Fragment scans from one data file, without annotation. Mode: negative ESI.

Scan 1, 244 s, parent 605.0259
# M/Z	RA (%)
79.9574	100
80.9652	33
479.0266	69
559.0197	49
587.0147	77
605.0253	94

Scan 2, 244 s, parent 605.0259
# M/Z	RA (%)
79.9573	100
80.9651	32
479.0261	55
559.0192	33
561.0181	76
587.0131	51
605.0244	60

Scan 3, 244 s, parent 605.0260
# M/Z	RA (%)
605.0255	100

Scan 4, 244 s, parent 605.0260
# M/Z	RA (%)
79.9573	12
202.0788	6
479.0254	6
559.0193	35
587.0142	34
605.0251	100

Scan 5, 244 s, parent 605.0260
# M/Z	RA (%)
79.9573	13
479.0259	7
559.0195	37
587.0144	36
605.0253	100

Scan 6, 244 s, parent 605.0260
# M/Z	RA (%)
79.9573	14
559.0192	32
561.0183	61
587.0131	33
605.0222	100

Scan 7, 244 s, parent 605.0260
# M/Z	RA (%)
559.0197	34
587.0145	35
605.0248	100

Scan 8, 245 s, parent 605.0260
# M/Z	RA (%)
559.0201	36
587.0146	34
605.0251	100

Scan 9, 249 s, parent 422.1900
# M/Z	RA (%)
421.1866	100
422.1900	23

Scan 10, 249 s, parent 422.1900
# M/Z	RA (%)
202.0788	100
422.1902	87

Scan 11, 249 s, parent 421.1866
# M/Z	RA (%)
202.0788	100
421.1872	75

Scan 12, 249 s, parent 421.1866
# M/Z	RA (%)
202.0788	100
421.1874	88
